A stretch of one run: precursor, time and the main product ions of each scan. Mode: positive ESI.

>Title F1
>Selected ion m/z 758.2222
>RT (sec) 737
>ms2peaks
m/z=299.061, intensity=100.0
m/z=359.029, intensity=58.3
m/z=239.095, intensity=50.5
m/z=167.055, intensity=44.6
m/z=415.037, intensity=27.7
m/z=355.069, intensity=26.7
m/z=225.043, intensity=24.7
m/z=300.062, intensity=21.7
m/z=429.087, intensity=16.9
m/z=360.030, intensity=14.3

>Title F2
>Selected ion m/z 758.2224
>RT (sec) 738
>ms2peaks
m/z=299.061, intensity=100.0
m/z=359.028, intensity=62.9
m/z=239.095, intensity=44.5
m/z=167.056, intensity=37.8
m/z=355.069, intensity=29.0
m/z=225.044, intensity=28.1
m/z=300.063, intensity=26.9
m/z=415.036, intensity=25.6
m/z=429.089, intensity=18.3
m/z=360.027, intensity=17.6

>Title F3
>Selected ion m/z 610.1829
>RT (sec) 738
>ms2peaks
m/z=355.069, intensity=100.0
m/z=239.095, intensity=64.8
m/z=285.011, intensity=54.9
m/z=299.062, intensity=47.5
m/z=356.069, intensity=31.3
m/z=167.055, intensity=28.9
m/z=300.063, intensity=19.8
m/z=418.997, intensity=17.1
m/z=303.021, intensity=16.0
m/z=357.067, intensity=15.4

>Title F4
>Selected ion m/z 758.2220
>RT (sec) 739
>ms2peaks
m/z=299.061, intensity=100.0
m/z=359.028, intensity=52.9
m/z=239.095, intensity=38.2
m/z=167.055, intensity=36.7
m/z=225.043, intensity=29.2
m/z=355.069, intensity=28.6
m/z=415.037, intensity=28.0
m/z=300.062, intensity=25.2
m/z=429.090, intensity=16.9
m/z=360.027, intensity=14.0

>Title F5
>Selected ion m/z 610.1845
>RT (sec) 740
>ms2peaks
m/z=355.070, intensity=100.0
m/z=299.062, intensity=71.4
m/z=239.096, intensity=70.7
m/z=285.011, intensity=62.6
m/z=356.070, intensity=37.1
m/z=167.055, intensity=37.0
m/z=418.995, intensity=27.0
m/z=300.063, intensity=23.6
m/z=303.018, intensity=20.5
m/z=240.102, intensity=16.1

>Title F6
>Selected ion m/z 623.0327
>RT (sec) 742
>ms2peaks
m/z=540.007, intensity=100.0
m/z=623.032, intensity=98.7
m/z=477.989, intensity=41.9
m/z=558.018, intensity=36.7
m/z=393.969, intensity=27.9
m/z=475.993, intensity=21.7
m/z=455.986, intensity=19.1
m/z=415.972, intensity=17.8
m/z=331.956, intensity=16.2
m/z=541.010, intensity=15.3

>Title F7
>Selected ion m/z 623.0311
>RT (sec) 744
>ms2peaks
m/z=540.005, intensity=100.0
m/z=623.031, intensity=98.3
m/z=477.989, intensity=36.4
m/z=558.017, intensity=27.1
m/z=393.970, intensity=25.0
m/z=455.986, intensity=20.9
m/z=475.992, intensity=20.2
m/z=413.978, intensity=13.9
m/z=331.954, intensity=12.9
m/z=415.972, intensity=12.2

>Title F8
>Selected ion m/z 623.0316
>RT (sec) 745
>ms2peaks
m/z=540.006, intensity=100.0
m/z=623.032, intensity=94.3
m/z=477.989, intensity=44.7
m/z=558.018, intensity=28.2
m/z=475.994, intensity=24.8
m/z=393.971, intensity=22.0
m/z=455.987, intensity=16.3
m/z=413.977, intensity=14.0
m/z=415.970, intensity=13.9
m/z=331.955, intensity=13.2

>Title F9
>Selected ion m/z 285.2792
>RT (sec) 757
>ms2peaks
m/z=226.894, intensity=100.0
m/z=224.898, intensity=45.6
m/z=225.895, intensity=18.5
m/z=172.865, intensity=17.8
m/z=128.871, intensity=13.8
m/z=180.891, intensity=11.2
m/z=214.904, intensity=11.0
m/z=198.899, intensity=10.1
m/z=196.905, intensity=9.7
m/z=188.873, intensity=9.5

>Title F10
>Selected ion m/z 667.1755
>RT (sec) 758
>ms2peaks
m/z=622.028, intensity=100.0
m/z=359.029, intensity=48.3
m/z=225.042, intensity=17.0
m/z=167.055, intensity=16.7
m/z=299.061, intensity=13.7
m/z=623.029, intensity=13.2
m/z=360.029, intensity=12.4
m/z=239.093, intensity=10.8
m/z=355.067, intensity=9.8
m/z=285.009, intensity=7.5

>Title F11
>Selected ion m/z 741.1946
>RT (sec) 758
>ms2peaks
m/z=299.063, intensity=100.0
m/z=359.029, intensity=40.7
m/z=239.095, intensity=37.3
m/z=167.054, intensity=33.6
m/z=415.038, intensity=17.6
m/z=344.975, intensity=15.8
m/z=225.044, intensity=15.4
m/z=416.033, intensity=11.9
m/z=301.060, intensity=11.4
m/z=281.051, intensity=10.8

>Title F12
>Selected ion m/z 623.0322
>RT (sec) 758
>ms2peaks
m/z=540.005, intensity=100.0
m/z=623.031, intensity=86.9
m/z=477.989, intensity=41.3
m/z=558.016, intensity=34.0
m/z=475.993, intensity=24.0
m/z=393.970, intensity=22.9
m/z=455.986, intensity=19.2
m/z=413.977, intensity=16.2
m/z=415.972, intensity=13.4
m/z=541.009, intensity=11.9

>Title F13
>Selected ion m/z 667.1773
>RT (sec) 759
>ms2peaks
m/z=622.030, intensity=100.0
m/z=359.028, intensity=33.3
m/z=239.095, intensity=19.7
m/z=167.056, intensity=16.7
m/z=360.031, intensity=14.9
m/z=225.043, intensity=12.5
m/z=623.029, intensity=11.7
m/z=285.010, intensity=11.2
m/z=341.020, intensity=8.9
m/z=355.067, intensity=7.5

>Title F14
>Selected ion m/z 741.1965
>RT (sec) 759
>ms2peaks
m/z=299.062, intensity=100.0
m/z=167.055, intensity=42.0
m/z=359.027, intensity=36.1
m/z=239.096, intensity=26.2
m/z=300.061, intensity=22.0
m/z=415.036, intensity=20.3
m/z=225.043, intensity=16.8
m/z=344.977, intensity=15.1
m/z=360.026, intensity=11.6
m/z=281.052, intensity=11.3

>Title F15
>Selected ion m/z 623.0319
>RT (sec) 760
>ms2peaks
m/z=540.006, intensity=100.0
m/z=623.031, intensity=88.5
m/z=477.989, intensity=36.5
m/z=558.016, intensity=31.9
m/z=475.992, intensity=23.1
m/z=393.970, intensity=22.0
m/z=455.989, intensity=19.3
m/z=413.976, intensity=13.8
m/z=415.973, intensity=13.5
m/z=331.953, intensity=11.4

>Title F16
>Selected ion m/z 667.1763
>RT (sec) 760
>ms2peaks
m/z=622.028, intensity=100.0
m/z=359.030, intensity=47.8
m/z=225.044, intensity=21.8
m/z=167.057, intensity=19.9
m/z=239.095, intensity=16.6
m/z=623.036, intensity=13.0
m/z=341.016, intensity=10.4
m/z=360.031, intensity=10.3
m/z=361.023, intensity=9.3
m/z=355.070, intensity=9.1

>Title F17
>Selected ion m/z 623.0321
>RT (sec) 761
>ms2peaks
m/z=540.006, intensity=100.0
m/z=623.031, intensity=94.8
m/z=477.990, intensity=40.4
m/z=558.016, intensity=33.5
m/z=393.971, intensity=24.0
m/z=475.995, intensity=22.9
m/z=455.987, intensity=18.9
m/z=413.977, intensity=13.6
m/z=415.973, intensity=12.7
m/z=541.010, intensity=11.2

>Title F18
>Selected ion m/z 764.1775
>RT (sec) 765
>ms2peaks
m/z=301.061, intensity=100.0
m/z=764.175, intensity=96.6
m/z=299.064, intensity=92.0
m/z=695.974, intensity=74.6
m/z=300.063, intensity=58.3
m/z=361.030, intensity=53.8
m/z=739.962, intensity=47.0
m/z=167.055, intensity=46.3
m/z=721.946, intensity=44.7
m/z=360.030, intensity=44.6

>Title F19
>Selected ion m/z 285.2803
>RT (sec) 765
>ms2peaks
m/z=226.893, intensity=100.0
m/z=172.864, intensity=36.0
m/z=224.891, intensity=13.1
m/z=215.903, intensity=10.6
m/z=197.051, intensity=8.7
m/z=170.867, intensity=8.6
m/z=188.884, intensity=8.1
m/z=238.987, intensity=7.5
m/z=282.883, intensity=7.3
m/z=206.882, intensity=7.2

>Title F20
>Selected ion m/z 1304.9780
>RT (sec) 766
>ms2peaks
m/z=701.961, intensity=100.0
m/z=703.967, intensity=32.9
m/z=622.025, intensity=25.1
m/z=724.970, intensity=20.6
m/z=1304.987, intensity=20.4
m/z=711.951, intensity=19.8
m/z=702.977, intensity=16.4
m/z=683.958, intensity=15.5
m/z=1003.973, intensity=8.4
m/z=704.946, intensity=7.8

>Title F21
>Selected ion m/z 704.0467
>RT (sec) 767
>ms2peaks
m/z=644.010, intensity=100.0
m/z=645.007, intensity=21.9
m/z=602.031, intensity=21.1
m/z=622.025, intensity=11.4
m/z=355.069, intensity=10.6
m/z=603.020, intensity=9.3
m/z=671.583, intensity=8.4
m/z=299.057, intensity=8.2
m/z=300.071, intensity=7.6
m/z=630.653, intensity=7.5

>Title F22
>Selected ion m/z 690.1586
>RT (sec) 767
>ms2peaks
m/z=690.157, intensity=100.0
m/z=540.003, intensity=63.4
m/z=361.026, intensity=59.7
m/z=602.024, intensity=55.3
m/z=239.095, intensity=43.9
m/z=360.028, intensity=41.9
m/z=359.029, intensity=37.8
m/z=432.091, intensity=34.2
m/z=362.029, intensity=34.1
m/z=225.048, intensity=31.7

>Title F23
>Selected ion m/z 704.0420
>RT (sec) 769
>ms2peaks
m/z=644.017, intensity=100.0
m/z=622.025, intensity=24.2
m/z=355.075, intensity=11.2
m/z=645.006, intensity=10.3
m/z=237.079, intensity=9.6
m/z=487.155, intensity=9.0
m/z=602.027, intensity=8.2
m/z=395.842, intensity=7.9
m/z=507.082, intensity=7.7
m/z=356.066, intensity=7.4

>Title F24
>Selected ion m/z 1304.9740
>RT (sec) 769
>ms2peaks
m/z=701.960, intensity=100.0
m/z=703.961, intensity=53.1
m/z=1304.985, intensity=23.4
m/z=683.958, intensity=21.4
m/z=622.029, intensity=15.3
m/z=622.052, intensity=14.1
m/z=702.967, intensity=12.5
m/z=623.028, intensity=8.7
m/z=706.998, intensity=7.5
m/z=308.937, intensity=7.3

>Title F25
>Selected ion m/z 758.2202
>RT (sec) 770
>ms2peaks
m/z=299.062, intensity=100.0
m/z=359.027, intensity=53.7
m/z=239.095, intensity=45.1
m/z=167.056, intensity=35.5
m/z=225.043, intensity=33.9
m/z=355.071, intensity=30.4
m/z=300.062, intensity=29.3
m/z=415.036, intensity=24.2
m/z=429.087, intensity=17.9
m/z=301.060, intensity=16.0

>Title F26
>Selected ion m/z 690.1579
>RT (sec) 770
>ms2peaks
m/z=690.157, intensity=100.0
m/z=361.026, intensity=93.9
m/z=602.021, intensity=60.9
m/z=540.007, intensity=52.3
m/z=362.029, intensity=46.6
m/z=227.041, intensity=39.6
m/z=239.097, intensity=38.8
m/z=241.097, intensity=34.7
m/z=225.044, intensity=33.3
m/z=167.053, intensity=31.2

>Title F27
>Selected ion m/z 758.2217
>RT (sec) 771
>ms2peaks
m/z=299.061, intensity=100.0
m/z=359.028, intensity=50.1
m/z=239.094, intensity=44.5
m/z=167.056, intensity=37.6
m/z=225.043, intensity=29.6
m/z=415.035, intensity=28.7
m/z=355.070, intensity=23.4
m/z=300.061, intensity=22.5
m/z=429.088, intensity=15.1
m/z=360.029, intensity=13.9

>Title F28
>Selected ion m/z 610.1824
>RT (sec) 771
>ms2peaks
m/z=355.070, intensity=100.0
m/z=239.096, intensity=93.5
m/z=285.010, intensity=61.9
m/z=299.062, intensity=57.0
m/z=356.071, intensity=48.8
m/z=418.998, intensity=41.4
m/z=167.055, intensity=39.2
m/z=419.994, intensity=27.9
m/z=240.097, intensity=24.4
m/z=303.020, intensity=23.7

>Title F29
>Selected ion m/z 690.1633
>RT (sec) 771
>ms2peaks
m/z=690.161, intensity=100.0
m/z=602.020, intensity=63.3
m/z=239.094, intensity=53.3
m/z=361.026, intensity=52.5
m/z=225.044, intensity=49.7
m/z=540.009, intensity=45.4
m/z=357.072, intensity=40.2
m/z=360.027, intensity=30.1
m/z=432.086, intensity=28.8
m/z=431.091, intensity=28.4

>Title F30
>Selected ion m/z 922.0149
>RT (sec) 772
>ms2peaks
m/z=922.009, intensity=100.0
m/z=622.020, intensity=21.6
m/z=660.408, intensity=9.9
m/z=753.392, intensity=9.9
m/z=800.201, intensity=9.8
m/z=770.697, intensity=8.3
m/z=698.842, intensity=7.6
m/z=246.994, intensity=7.0
m/z=705.979, intensity=6.7
m/z=299.074, intensity=6.5

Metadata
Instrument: maXis
Method: C18 reversed phase LC, maXis Q-TOF, ESI positive
Run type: blank
Data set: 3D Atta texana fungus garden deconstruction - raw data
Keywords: Atta texana, Fungus-growing Atta texana
